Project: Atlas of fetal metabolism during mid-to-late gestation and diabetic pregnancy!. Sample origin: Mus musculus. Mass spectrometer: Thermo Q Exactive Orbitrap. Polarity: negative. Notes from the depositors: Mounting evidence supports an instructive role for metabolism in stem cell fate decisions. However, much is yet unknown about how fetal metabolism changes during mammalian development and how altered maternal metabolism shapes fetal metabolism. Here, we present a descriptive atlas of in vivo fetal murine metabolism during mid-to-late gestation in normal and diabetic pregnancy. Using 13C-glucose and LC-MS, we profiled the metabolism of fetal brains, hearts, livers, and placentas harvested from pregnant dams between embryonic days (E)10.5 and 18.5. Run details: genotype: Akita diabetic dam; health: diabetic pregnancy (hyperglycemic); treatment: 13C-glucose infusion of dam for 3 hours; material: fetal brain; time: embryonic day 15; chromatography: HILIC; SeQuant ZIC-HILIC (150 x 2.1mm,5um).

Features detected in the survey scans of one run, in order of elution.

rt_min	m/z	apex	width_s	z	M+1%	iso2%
15.96	372.8751	2.2e4	219	1	36	-
16.07	182.9298	4.1e4	69	-	-	-
16.14	182.9549	8.6e4	128	-	-	-
16.14	414.8437	3.7e4	250	-	-	-
16.14	408.8995	1.7e4	212	-	-	-
16.19	328.9239	2.3e5	223	-	-	-
16.19	250.0357	6.5e4	317	-	-	-
16.19	95.0037	2.1e4	90	-	-	-
16.25	75.0073	2.5e5	34	-	-	-
16.25	182.9559	7.7e4	41	-	-	-
16.25	329.9233	3.3e4	205	-	-	-
16.37	182.8984	6.9e4	24	-	-	-
16.37	315.8843	1.9e4	205	-	-	-
16.37	142.9616	1.6e4	314	-	-	-
16.37	94.9544	1.6e4	52	-	-	-
16.48	330.9208	2.3e4	184	-	-	-
16.54	182.9354	9.5e4	55	-	-	-
16.54	94.9690	2.2e4	93	-	-	-
16.60	314.8849	1.1e5	237	-	-	-
16.60	182.9872	7.1e4	59	-	-	-
16.65	185.0251	2.3e4	21	-	-	-
16.65	94.9819	1.4e4	73	-	-	-
16.71	182.8955	6.4e4	31	-	-	-
16.71	184.8915	2.0e4	21	-	-	-
16.71	238.8895	1.6e4	45	-	-	-
16.77	250.9468	2.5e5	226	-	-	-
16.77	156.9416	1.3e5	308	-	-	-
16.77	182.9919	6.1e4	42	-	-	-
16.77	252.9431	2.5e4	230	-	-	-
16.77	182.9990	2.1e4	58	-	-	-
16.77	234.9315	1.7e4	277	-	-	-
16.77	276.9253	1.6e4	180	-	-	-
16.77	198.9482	1.6e4	170	-	-	-
16.77	292.9154	1.6e4	167	-	-	-
16.77	176.9345	1.5e4	194	-	-	-
16.77	270.8922	1.5e4	152	-	-	-
16.77	182.9825	1.4e4	45	-	-	-
16.83	152.9821	1.8e4	173	-	-	-
16.83	212.9492	1.5e4	191	-	-	-
16.83	184.9359	1.4e4	69	-	-	-
16.88	172.9689	2.4e5	230	-	-	-
16.94	154.9707	2.6e4	163	-	-	-
17.00	255.9177	1.7e4	219	-	-	-
17.00	254.9302	1.5e4	159	-	-	-
17.06	232.9485	1.7e4	156	-	-	-
17.11	154.9582	5.4e4	230	-	-	-
17.11	156.9069	4.3e4	48	-	-	-
17.11	336.8670	3.5e4	243	-	-	-
17.11	106.0395	2.1e4	45	-	-	-
17.17	160.9085	1.5e4	48	-	-	-
17.23	183.0297	8.0e4	45	-	-	-
17.28	254.9182	1.6e5	237	-	-	-
17.28	320.8898	1.9e4	66	-	-	-
17.34	182.8980	7.8e4	48	-	-	-
17.34	156.1014	1.6e4	477	-	-	-
17.40	194.9511	1.1e5	201	-	-	-
17.40	354.8774	6.8e4	219	-	-	-
17.46	189.9573	1.4e4	291	-	-	-
17.51	222.9139	1.1e5	288	-	-	-
17.51	276.9004	2.3e4	141	-	-	-
17.51	272.0179	2.2e4	311	-	-	-
17.57	75.0073	2.5e5	48	-	-	-
17.57	290.0283	3.7e4	298	-	-	-
17.57	520.8079	1.6e4	52	-	-	-
17.63	180.9568	8.8e4	298	1	18	-
17.63	182.9303	3.7e4	38	-	-	-
17.63	288.8943	2.1e4	240	-	-	-
17.69	376.8593	4.9e4	121	1	17	-
17.75	246.9289	9.4e4	86	1	15	18
17.75	294.9105	4.4e4	159	-	-	-
17.75	316.8921	2.6e4	41	-	-	-
17.75	342.8718	2.4e4	58	-	-	-
17.75	460.8412	2.3e4	48	-	-	-
17.75	260.9226	2.2e4	58	-	-	-
17.75	206.9362	2.0e4	281	-	-	-
17.80	182.9377	8.9e4	24	-	-	-
17.80	306.8963	3.3e4	62	-	-	-
17.80	184.9345	2.9e4	24	-	-	-
17.80	332.8725	1.8e4	35	-	-	-
17.86	312.0102	5.7e4	62	-	-	-
17.86	234.9438	5.0e4	55	-	-	-
17.86	312.9007	4.9e4	48	-	-	-
17.86	224.9145	4.4e4	72	-	-	-
17.86	377.9816	4.1e4	41	-	-	-
17.86	300.9156	3.8e4	35	-	-	-
17.86	262.9071	3.8e4	62	-	-	-
17.86	288.8857	2.5e4	58	-	-	-
17.86	426.8535	2.5e4	38	-	-	-
17.86	482.8235	1.8e4	45	-	-	-
17.86	118.0075	1.6e4	236	-	-	-
17.86	442.8299	1.4e4	45	-	-	-
17.92	328.8777	7.0e4	45	-	-	-
17.92	394.8487	4.7e4	31	-	-	-
17.92	448.8353	3.6e4	24	-	-	-
17.92	352.8928	3.3e4	41	-	-	-
17.92	264.9074	3.3e4	48	-	-	-
17.92	434.8407	3.2e4	20	-	-	-
17.92	370.8714	2.8e4	31	-	-	-
17.92	368.8672	2.5e4	17	-	-	-
17.92	318.8871	2.4e4	20	-	-	-
